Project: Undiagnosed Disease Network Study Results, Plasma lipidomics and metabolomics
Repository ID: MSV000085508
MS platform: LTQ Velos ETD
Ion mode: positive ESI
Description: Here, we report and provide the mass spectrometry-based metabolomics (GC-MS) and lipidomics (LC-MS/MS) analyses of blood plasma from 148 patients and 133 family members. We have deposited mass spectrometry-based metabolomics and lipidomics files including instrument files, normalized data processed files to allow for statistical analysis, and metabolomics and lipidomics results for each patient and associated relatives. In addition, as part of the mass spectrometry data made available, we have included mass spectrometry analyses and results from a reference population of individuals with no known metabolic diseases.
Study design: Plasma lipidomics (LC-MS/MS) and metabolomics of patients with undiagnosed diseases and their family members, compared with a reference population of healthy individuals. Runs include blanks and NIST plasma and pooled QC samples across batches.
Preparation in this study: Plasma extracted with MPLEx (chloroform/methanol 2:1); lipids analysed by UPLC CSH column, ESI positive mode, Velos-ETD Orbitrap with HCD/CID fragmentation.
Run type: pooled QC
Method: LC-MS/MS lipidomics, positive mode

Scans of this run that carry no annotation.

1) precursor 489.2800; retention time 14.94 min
strong (>30%): 471.3419 472.2338 480.6946
medium (5-30%): 377.1655 429.1638 317.2123 359.3306 481.4156 401.1064 453.3552 443.2549 431.3375 454.3021 327.3774 415.2751 283.1396 478.0565 470.5141 433.2131 447.0729 373.4460 333.2701

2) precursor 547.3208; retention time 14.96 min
strong (>30%): 529.4683 530.3788 528.5710
medium (5-30%): 487.3563 417.1327 489.2614 512.2852 459.2572 511.3368 473.1326 538.8134 485.4649 501.1020 405.2642 503.3403 435.3193 447.3073 303.2079 415.2650 494.1485 486.4763 333.2228

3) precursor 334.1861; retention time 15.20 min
strong (>30%): 317.2839 316.2748
medium (5-30%): 99.0460 113.1256 299.3053 171.1936 169.1015 167.1664 157.0842 123.1618 111.0722 215.2451 149.1970 203.2084 271.1480 204.1696 159.1898 298.2316 274.1891 139.1658 243.1054 259.2409

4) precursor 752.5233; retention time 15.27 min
strong (>30%): 184.0063
weak (<5%): 735.4546 734.4532

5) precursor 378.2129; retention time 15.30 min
strong (>30%): 360.2599 361.1759 115.0806 248.2388 123.1550
medium (5-30%): 113.1423 157.1819 101.0521 318.2171 141.1342 343.2281 290.2875 195.2378 269.2495 327.1025 273.1306 137.1316 220.0070 320.2421 210.1241 213.2082 313.2939

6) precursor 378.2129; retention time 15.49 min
strong (>30%): 360.2333 361.2176 99.0495 115.1281 97.1340 113.1004 248.2105 157.0272 318.2846 101.0813 343.1873
medium (5-30%): 123.1382 231.2054 342.1919 95.1177 171.1235 304.1477 138.9793 369.3746 327.0698 290.3397 150.9748

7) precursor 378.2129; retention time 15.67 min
strong (>30%): 360.1881 361.1977 115.0407 157.1286 99.0890 101.1149 318.2672
medium (5-30%): 111.0981 97.0180 123.1351 248.1720 141.1032 231.2029 125.1161 139.1388 142.1400 94.9958 191.1445 85.0657 171.1705 319.3128 349.1287

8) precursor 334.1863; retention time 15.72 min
strong (>30%): 317.1786 316.1803 167.0117 215.1169 171.1197 101.0791
medium (5-30%): 274.2598 169.1039 141.0878 113.1247 299.0710 123.1369 149.0782 271.1263 157.1406 109.1281 243.0926 99.0567 201.0648 131.0808 135.1409 155.1423

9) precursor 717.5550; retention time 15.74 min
strong (>30%): 184.0503
medium (5-30%): 699.5699
weak (<5%): 700.5460

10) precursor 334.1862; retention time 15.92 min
strong (>30%): 317.1752 316.2469 101.0939
medium (5-30%): 171.1007 169.1232 97.1033 99.1197 113.1407 299.2266 109.1179 123.0996 157.1204 149.1186 274.2442 167.1478 111.1359 215.2284 204.1726 271.3019 275.3349 257.2472 180.9844

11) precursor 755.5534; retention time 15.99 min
strong (>30%): 184.0736
medium (5-30%): 570.5474 185.0772

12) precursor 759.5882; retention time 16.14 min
strong (>30%): 184.0735
medium (5-30%): 700.4586 185.0761 123.0415 195.0982 482.4690 233.1334 342.2105 121.1224 400.7689 317.0662
weak (<5%): 171.0701 541.2362

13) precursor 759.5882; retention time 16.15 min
strong (>30%): 759.5835 741.5242
medium (5-30%): 629.4188 700.7212 701.6251 742.5309 618.7203 699.6648 504.1216 281.0454 184.1534 281.9777 515.3641 503.1677 724.5368 573.4784 570.5565 430.1210 502.4053 429.2062 574.7768 729.4280

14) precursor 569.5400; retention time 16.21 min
strong (>30%): 272.2708 225.1902
medium (5-30%): 254.2419 496.5233 328.3106 135.0827
weak (<5%): 149.1104

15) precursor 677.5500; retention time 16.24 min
strong (>30%): 184.0735
medium (5-30%): 185.0772 186.0779

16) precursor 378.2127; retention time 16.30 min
strong (>30%): 360.1808 361.2000 99.0159 115.0457 97.1261 343.2213 111.0521
medium (5-30%): 141.0316 248.2179 101.0308 157.1023 123.1192 113.0973 318.0688 342.3033 95.0376 155.1364 142.0679 332.2926 320.1191 138.1700 349.2218

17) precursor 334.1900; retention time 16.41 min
strong (>30%): 317.1195 316.2340 97.0595 157.0363 215.1563
medium (5-30%): 115.1340 101.1066 171.1109 167.1669 149.1413 113.1122 299.1768 274.2918 155.1895 202.2191 123.0175 111.0492 257.1026 141.0943 169.1418 99.0970 276.1974

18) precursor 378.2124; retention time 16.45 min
strong (>30%): 360.2361 361.2701 115.0419 99.0742 157.1610 111.1443 368.8776 97.1247 101.0993
medium (5-30%): 248.0825 141.1639 123.0800 113.0557 318.1030 95.0381 124.1453 231.2008 295.1015 137.0678 170.9871 181.1266 335.2772

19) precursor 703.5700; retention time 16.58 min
strong (>30%): 184.0356 185.0576
medium (5-30%): 685.5893 186.0776
weak (<5%): 684.6530

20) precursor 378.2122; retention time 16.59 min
strong (>30%): 360.2649 361.1603 99.0498 97.1002 115.1078 113.1050
medium (5-30%): 123.0956 157.0616 140.9955 101.0575 109.0783 343.1853 318.1817 155.0591 290.1994 369.1179 142.1120 179.1508 151.1033 332.4025 359.1893 83.0568

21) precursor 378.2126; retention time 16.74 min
strong (>30%): 360.2233 361.2612 99.0729 97.0190 113.0653 115.1175 157.0968
medium (5-30%): 248.1056 123.1187 141.1088 95.1308 318.1973 290.2994 93.0330 343.2560 159.1531 195.0757 121.1199 171.1655 137.1012 139.1598 142.0630

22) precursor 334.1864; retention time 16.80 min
strong (>30%): 317.1869 316.3114 97.1028
medium (5-30%): 215.2278 171.1533 274.2002 169.0936 167.1248 157.0802 113.0546 299.1313 99.0853 141.1054 180.0984 109.0778 95.1235 220.2490 204.1173 149.0070 153.1930 155.1984 125.1040

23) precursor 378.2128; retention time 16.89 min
strong (>30%): 360.2753 361.2385 99.0169 115.1469
medium (5-30%): 97.0724 248.2043 141.0062 101.1221 123.1611 157.0572 318.1541 113.1031 171.0889 343.3445 85.0854 336.1834 155.2024 231.0921 326.9685 320.2867 342.4183 305.1985

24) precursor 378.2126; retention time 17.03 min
strong (>30%): 360.2563 361.2050 99.0532 115.0813 113.0789 248.2347 157.1126 123.0066
medium (5-30%): 101.0563 97.1356 111.1112 343.1540 318.1584 320.1657 155.1906 342.1997 311.2045 95.1292 177.0506 169.1688 290.1796 131.1262

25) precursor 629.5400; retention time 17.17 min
strong (>30%): 342.2921 341.3194
medium (5-30%): 343.2720 270.2119 269.2325

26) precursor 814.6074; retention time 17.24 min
strong (>30%): 631.4695 184.0735 146.9819
medium (5-30%): 609.4860 755.4589 232.8746 94.9114 352.1800
weak (<5%): 310.6888 336.8604 444.2019 169.0098 536.4258 194.1555 464.3252 336.0314

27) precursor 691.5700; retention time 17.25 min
strong (>30%): 184.0736
medium (5-30%): 185.0772 186.0779

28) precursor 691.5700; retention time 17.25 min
strong (>30%): 184.0739
medium (5-30%): 185.0520 673.6092 186.0577

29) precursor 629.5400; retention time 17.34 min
strong (>30%): 342.3152 341.3333 343.2869
medium (5-30%): 629.5353 270.2411 269.2257

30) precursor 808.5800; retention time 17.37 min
strong (>30%): 184.0492
medium (5-30%): 185.0436

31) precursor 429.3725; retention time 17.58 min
strong (>30%): 165.0776 411.3954
medium (5-30%): 401.3449 205.1330 163.1366 219.1405 175.1566 303.2974 191.1251 177.0962
weak (<5%): 233.2269 359.3354 317.2795

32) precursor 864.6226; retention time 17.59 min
strong (>30%): 779.5925 806.7297 804.6173 847.7169 805.6329 846.8135
medium (5-30%): 524.3921 679.8149 526.3518 525.2986 608.4598 829.7349 763.8450 478.5212 734.5929 604.7161 808.5621 828.7312 681.4805 580.5560 790.5810 788.5137

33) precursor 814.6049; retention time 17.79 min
strong (>30%): 756.6293 629.6061
medium (5-30%): 673.5041 628.6474 755.7144 627.5982 502.4050

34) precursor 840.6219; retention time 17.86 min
strong (>30%): 782.6061 781.5703 655.6127
medium (5-30%): 780.8123 657.7032 654.7174 653.5826
weak (<5%): 822.6751 805.7311 804.9957

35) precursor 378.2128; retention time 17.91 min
strong (>30%): 360.0886 361.1971 115.0646 156.9805 248.2367 99.1355 97.0807
medium (5-30%): 112.9960 123.1416 141.0624 142.0558 111.1332 369.3633 343.2507 342.3018 318.1836 320.3921 109.1101 121.1015 290.3579 190.8237 159.2094

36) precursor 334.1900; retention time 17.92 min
strong (>30%): 317.1323 316.2401 97.0821 171.1538 101.1195 157.1059 109.0590 274.2602
medium (5-30%): 215.1395 115.1456 99.1216 169.1639 111.1356 299.1837 113.1131 131.1496 203.2481 141.1278 271.2481 204.1596 249.1239 187.1331

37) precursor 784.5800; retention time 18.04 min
strong (>30%): 184.0471
medium (5-30%): 185.0375 725.4712 724.4962

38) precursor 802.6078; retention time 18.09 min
strong (>30%): 184.0736 444.2198 619.4639 619.5316
medium (5-30%): 146.9821 445.2218 618.5251 682.4486 683.4490 185.0769 503.2901 502.3294 652.4409 743.4492 653.4395

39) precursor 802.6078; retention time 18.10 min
strong (>30%): 744.6341 743.5610
medium (5-30%): 742.5894 619.5230 784.5995 759.4644
weak (<5%): 184.0561

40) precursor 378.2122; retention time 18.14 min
strong (>30%): 361.2599 360.3062 99.1367 248.3148 115.0727 157.1737 318.2654 123.0770 97.0370
medium (5-30%): 141.0242 113.0519 109.0740 101.0636 111.0781 369.2514 125.1518 343.2686 153.0533 332.7230 131.1301 344.1582 159.1067

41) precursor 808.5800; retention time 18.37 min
strong (>30%): 184.0160
medium (5-30%): 185.0305

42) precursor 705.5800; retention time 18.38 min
strong (>30%): 184.0736
medium (5-30%): 185.0772 186.0778

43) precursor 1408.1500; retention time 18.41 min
strong (>30%): 704.6407 703.6963 887.6876 886.7159
medium (5-30%): 888.6841 705.6046 718.6652

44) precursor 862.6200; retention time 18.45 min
strong (>30%): 844.6943 520.5425
medium (5-30%): 538.5261

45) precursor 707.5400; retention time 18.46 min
strong (>30%): 184.0611
medium (5-30%): 184.9888 186.0448
weak (<5%): 689.6956

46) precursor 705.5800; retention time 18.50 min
strong (>30%): 184.0735
medium (5-30%): 185.0771 186.0777

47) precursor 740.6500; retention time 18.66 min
strong (>30%): 184.0420
medium (5-30%): 185.0354 722.6809 710.8177 186.0249 599.5423

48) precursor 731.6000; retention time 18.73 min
strong (>30%): 184.0720
medium (5-30%): 185.0676 713.7230 186.1568

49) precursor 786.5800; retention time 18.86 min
strong (>30%): 184.0736 185.0771 186.0779
medium (5-30%): 187.0813
weak (<5%): 124.9999 645.4865

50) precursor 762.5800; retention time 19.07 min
strong (>30%): 184.0737 186.0780 185.0774
medium (5-30%): 187.0815
weak (<5%): 124.9999

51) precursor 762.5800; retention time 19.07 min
strong (>30%): 184.0841 186.0210 185.0684
medium (5-30%): 187.0086

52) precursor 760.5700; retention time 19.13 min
strong (>30%): 184.0594
medium (5-30%): 185.0575 186.0388

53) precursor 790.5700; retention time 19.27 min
strong (>30%): 184.0166
medium (5-30%): 649.5327 605.5856 550.3466 662.4061 502.3447 478.3328
weak (<5%): 504.3241 650.5524

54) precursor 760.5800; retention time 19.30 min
strong (>30%): 184.0935
medium (5-30%): 185.0774 186.0997

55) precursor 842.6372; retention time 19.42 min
strong (>30%): 659.5004 184.0732 146.9818
medium (5-30%): 637.5172 783.4955
weak (<5%): 655.3857 656.4817 732.0281 289.3574 383.3543

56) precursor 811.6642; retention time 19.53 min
strong (>30%): 184.0347 753.6675
medium (5-30%): 185.0571 186.0758

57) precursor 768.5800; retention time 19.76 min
strong (>30%): 184.0850
medium (5-30%): 185.0343 527.3770 709.5109
weak (<5%): 186.0188

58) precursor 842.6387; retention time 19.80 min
strong (>30%): 784.6301 783.5900
medium (5-30%): 184.1449 782.6051

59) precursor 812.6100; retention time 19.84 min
strong (>30%): 184.0852
medium (5-30%): 185.0570

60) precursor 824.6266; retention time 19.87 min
strong (>30%): 765.5578
medium (5-30%): 766.7004 764.4932 184.0243 641.5665
